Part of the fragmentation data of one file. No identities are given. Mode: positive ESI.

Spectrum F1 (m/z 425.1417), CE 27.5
```
51.3677;1
197.5590;1
223.6533;1
293.1001;3
296.9556;2
425.1413;100
```

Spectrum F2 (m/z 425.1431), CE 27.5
```
68.9887;6
69.0344;6
79.0550;6
81.0703;10
85.0654;8
91.0553;5
99.0811;15
105.0709;6
128.0628;6
143.0857;8
169.0645;6
194.1716;5
201.0560;7
218.8892;5
317.7399;7
361.1280;12
425.1408;100
```

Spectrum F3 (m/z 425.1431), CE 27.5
```
68.9887;6
69.0344;6
79.0550;6
81.0703;10
85.0654;8
91.0553;5
99.0811;15
105.0709;6
128.0628;6
143.0857;8
169.0645;6
194.1716;5
201.0560;7
218.8892;5
317.7399;7
361.1280;12
425.1408;100
```

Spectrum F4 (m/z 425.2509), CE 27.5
```
56.2527;2
107.6143;2
111.7571;2
156.7943;3
160.6017;3
221.0263;4
265.4759;3
365.2297;16
425.2505;100
```

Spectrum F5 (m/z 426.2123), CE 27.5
```
70.0658;100
426.2115;13
```

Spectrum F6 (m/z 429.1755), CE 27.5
```
52.0725;29
57.0707;39
81.0705;43
98.9761;53
105.0704;43
115.8779;37
121.1021;35
129.0701;31
131.0861;49
140.0019;65
145.1018;36
203.1273;48
237.0267;40
290.1071;100
309.1027;44
347.1512;56
365.1590;94
429.1749;33
```

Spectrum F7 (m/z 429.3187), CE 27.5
```
63.9220;3
74.0757;3
231.7467;4
315.8574;4
429.3182;100
```

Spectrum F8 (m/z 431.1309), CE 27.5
```
64.9058;5
94.9550;5
130.1642;5
206.1928;5
258.9114;5
287.9372;6
313.0190;5
361.2806;5
431.1303;100
```

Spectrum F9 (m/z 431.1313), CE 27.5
```
51.9828;9
118.0829;12
302.7959;13
323.6635;15
431.1292;100
```

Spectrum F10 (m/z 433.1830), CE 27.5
```
57.0705;2
107.0857;3
137.0601;3
172.8291;2
207.1743;2
295.2483;2
433.1832;100
```

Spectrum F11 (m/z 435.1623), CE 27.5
```
56.9655;6
100.1130;12
134.9976;6
210.1487;9
259.7368;8
435.1579;100
```

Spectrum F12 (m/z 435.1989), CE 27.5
```
61.8860;4
158.0659;5
320.9783;5
410.1406;5
435.1991;100
```

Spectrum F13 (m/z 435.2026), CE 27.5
```
71.1018;4
81.0702;5
109.0991;4
109.9243;4
147.0441;10
254.2832;5
268.1955;5
348.7759;5
435.2023;100
```

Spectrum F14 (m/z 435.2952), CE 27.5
```
53.9577;33
67.0550;99
69.0703;46
81.0704;100
91.0545;56
95.0855;58
141.1156;50
275.2027;53
277.3422;44
283.8651;48
303.9720;57
308.2067;50
```

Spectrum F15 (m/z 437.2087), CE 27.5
```
67.0550;22
69.0704;25
81.0704;43
83.0862;24
95.0860;37
98.9846;56
105.0701;22
107.0862;26
154.9538;21
155.0106;39
271.0884;24
287.9014;26
339.2895;32
437.2073;100
```

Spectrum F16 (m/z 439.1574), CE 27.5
```
65.0499;2
70.0657;2
82.0009;2
84.0445;2
85.9064;2
86.0968;6
95.0105;2
99.9656;2
106.9959;2
113.0210;3
136.0755;5
185.0415;4
202.0599;4
212.9928;2
279.2337;2
313.9606;2
367.2852;2
439.1570;100
```

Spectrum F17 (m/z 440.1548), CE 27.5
```
57.0706;41
146.0729;19
173.0596;8
201.0558;8
243.1011;8
247.0600;14
321.1337;13
364.4389;7
423.1282;11
440.1553;100
```

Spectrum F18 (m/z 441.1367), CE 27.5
```
85.1128;2
151.0391;3
255.1753;3
441.1361;100
```

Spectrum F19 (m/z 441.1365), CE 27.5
```
70.0660;4
260.2094;4
441.1361;100
```

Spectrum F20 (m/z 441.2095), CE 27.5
```
72.0808;1
136.8876;1
191.2325;2
369.1984;2
441.2088;100
```

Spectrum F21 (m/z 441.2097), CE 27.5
```
52.8948;1
63.0554;1
67.0549;1
85.0288;1
93.0703;1
107.0859;1
441.2088;100
```

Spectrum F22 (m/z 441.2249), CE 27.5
```
136.0623;23
169.9467;17
197.8055;18
209.1422;17
223.8978;16
236.2479;16
316.0385;17
372.9333;17
441.2255;100
```

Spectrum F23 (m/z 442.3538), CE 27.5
```
136.0618;100
442.3539;37
```

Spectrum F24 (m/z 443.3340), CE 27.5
```
51.0182;1
53.9006;1
57.0707;1
87.0446;2
116.1489;1
183.1888;2
219.8929;1
242.8951;2
427.8946;2
443.3339;100
```

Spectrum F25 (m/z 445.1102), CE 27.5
```
57.0708;4
67.0552;4
95.0862;12
113.0967;7
115.0114;4
133.0290;6
147.0446;9
161.0596;7
189.0551;5
203.1288;8
310.7033;5
314.2614;4
335.1503;5
428.1672;6
445.1098;100
```

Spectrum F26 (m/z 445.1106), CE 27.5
```
57.0341;6
57.0707;10
67.0550;9
69.0706;9
71.0863;8
79.0546;8
81.0338;8
81.0705;17
93.0702;8
95.0863;11
107.0857;6
119.0864;11
135.0807;14
135.1180;7
139.1117;9
203.1278;10
268.8428;7
445.1092;100
```

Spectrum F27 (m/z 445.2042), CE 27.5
```
56.9662;2
63.9202;2
69.0706;2
70.0083;2
74.9384;2
93.0704;3
176.8185;2
317.2740;3
322.3501;3
333.0791;7
345.8104;3
445.2040;100
```

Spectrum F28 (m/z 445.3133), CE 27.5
```
253.1253;1
291.8529;2
336.1710;2
445.3132;100
```

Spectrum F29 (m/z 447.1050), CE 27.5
```
92.8844;22
149.0229;40
167.9783;28
258.2879;28
318.9919;27
353.2799;36
430.0152;36
447.1065;100
```

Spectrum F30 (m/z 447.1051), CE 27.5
```
75.9163;7
177.9183;9
291.0119;10
447.1053;100
```

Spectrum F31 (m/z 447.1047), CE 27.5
```
61.0725;3
232.1799;4
232.2345;4
447.1042;100
```

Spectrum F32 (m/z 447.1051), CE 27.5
```
52.9906;12
55.9848;10
141.0896;13
288.1364;14
447.1071;100
```

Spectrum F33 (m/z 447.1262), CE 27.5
```
56.9760;1
85.0290;2
241.2949;2
309.3308;2
447.1258;100
```

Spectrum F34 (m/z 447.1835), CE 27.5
```
62.0625;1
70.9182;1
82.9151;2
85.0291;2
96.0720;2
106.0445;2
225.8771;2
227.0799;2
278.9312;2
315.1428;3
327.1434;2
419.9647;2
447.1832;100
```

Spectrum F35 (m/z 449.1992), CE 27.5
```
87.9581;2
137.0601;4
142.1393;3
240.1806;3
246.2813;3
392.2914;3
449.1990;100
```

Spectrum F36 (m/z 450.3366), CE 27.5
```
55.0549;9
67.0547;11
79.0549;8
91.0549;18
103.0545;40
105.0703;21
106.0653;39
107.0733;49
118.0659;16
120.0811;9
130.0654;11
131.0497;15
132.0797;10
146.0965;9
194.0968;14
208.1123;26
404.3306;100
450.3332;80
```

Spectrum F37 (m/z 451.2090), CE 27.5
```
57.0706;5
83.0496;4
93.0703;5
103.0956;4
136.0873;4
254.1272;6
260.1335;5
273.2401;5
337.2074;5
410.1525;9
427.1602;6
428.1621;16
451.2083;100
```

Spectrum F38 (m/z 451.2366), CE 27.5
```
56.9656;41
67.0549;4
97.9917;5
317.1780;61
335.1891;17
358.2050;100
391.2160;14
```

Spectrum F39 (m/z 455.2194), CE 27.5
```
57.0706;17
71.0865;14
77.0578;15
82.0229;12
89.0603;23
114.8667;13
251.2899;15
330.2520;15
455.2185;100
```

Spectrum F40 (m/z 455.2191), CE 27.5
```
57.2176;16
143.5099;17
159.4361;16
213.4290;17
281.0790;21
455.2202;100
```

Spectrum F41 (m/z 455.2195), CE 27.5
```
67.0547;72
69.0707;78
81.0702;70
87.0280;49
105.0292;45
197.7839;52
455.2206;100
```

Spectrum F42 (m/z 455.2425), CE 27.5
```
55.0549;23
69.0706;19
190.2120;23
269.0441;52
352.9952;20
364.1769;27
416.3163;23
437.2298;100
```

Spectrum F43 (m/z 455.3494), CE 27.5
```
179.8732;4
293.2751;4
367.0276;4
455.3491;100
```

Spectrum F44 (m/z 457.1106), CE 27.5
```
55.0549;49
85.0289;59
97.1014;71
107.0496;100
115.1121;67
121.0658;43
151.0755;49
152.1173;33
230.9819;36
457.1125;53
```

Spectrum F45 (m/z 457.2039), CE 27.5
```
78.0054;2
85.0293;2
97.0795;1
153.9906;2
259.2847;2
401.3845;2
403.2546;2
457.2039;100
```

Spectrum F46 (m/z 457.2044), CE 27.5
```
70.0659;14
86.0968;9
229.1562;5
415.2856;5
457.2050;100
```

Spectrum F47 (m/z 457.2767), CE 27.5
```
56.9656;4
57.0707;7
95.0500;5
137.0599;17
349.2269;6
378.1353;6
396.9467;5
457.2767;100
```

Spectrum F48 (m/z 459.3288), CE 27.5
```
89.0766;1
183.8434;2
192.9624;2
251.1935;2
252.0871;2
390.3957;2
459.3286;100
```

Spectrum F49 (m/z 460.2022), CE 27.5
```
55.0550;7
72.0815;100
118.0865;62
121.0651;4
```

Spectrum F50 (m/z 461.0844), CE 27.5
```
56.9657;14
77.9620;14
107.0497;37
119.0358;14
181.1444;16
226.9625;18
461.0845;100
```

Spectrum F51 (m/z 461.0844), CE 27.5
```
71.0497;4
85.0288;3
103.0535;3
137.0596;7
351.0674;4
461.0839;100
```

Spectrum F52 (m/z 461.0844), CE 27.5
```
71.0497;4
85.0288;3
103.0535;3
137.0596;7
351.0674;4
461.0839;100
```

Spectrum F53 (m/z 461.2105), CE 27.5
```
72.0815;5
149.0663;5
171.0614;4
202.0929;9
220.1031;5
242.0997;100
243.1190;7
260.0982;5
283.1122;9
313.1245;5
331.1348;5
443.1857;5
```

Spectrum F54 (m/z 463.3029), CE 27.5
```
57.0706;16
81.0701;6
91.0545;9
124.1498;6
230.8915;7
421.0683;8
463.3026;100
```

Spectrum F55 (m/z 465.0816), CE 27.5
```
137.0232;7
210.0681;6
221.0596;6
237.0544;7
238.0621;15
239.0704;5
248.0463;5
249.0539;4
265.0495;7
266.0568;21
293.0435;11
294.0517;100
295.0600;7
303.1204;10
312.0627;51
```

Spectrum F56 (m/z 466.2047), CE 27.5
```
70.0658;26
83.9582;13
129.1027;30
158.0602;17
162.1927;14
216.1132;62
230.1288;40
234.1242;36
248.1410;42
282.2088;21
325.8560;18
330.6863;18
363.1649;100
381.1772;34
```

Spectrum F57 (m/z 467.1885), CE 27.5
```
135.1171;3
139.0392;2
163.0769;3
195.9549;3
256.0129;3
467.1882;100
```

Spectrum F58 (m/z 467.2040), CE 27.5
```
86.0869;3
183.0765;4
245.8311;3
423.3496;4
427.1366;4
467.2044;100
```

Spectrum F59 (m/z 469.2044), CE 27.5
```
65.0718;2
70.0660;5
84.0453;3
469.2045;100
```

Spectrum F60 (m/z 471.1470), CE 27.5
```
77.9458;2
85.9978;2
452.7031;4
471.1472;100
```

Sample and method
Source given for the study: Ginkgo biloba
Acquired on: Q Exactive
Title: Reference metabolome of Ginkgo biloba, several tissues, redundant spectra removed
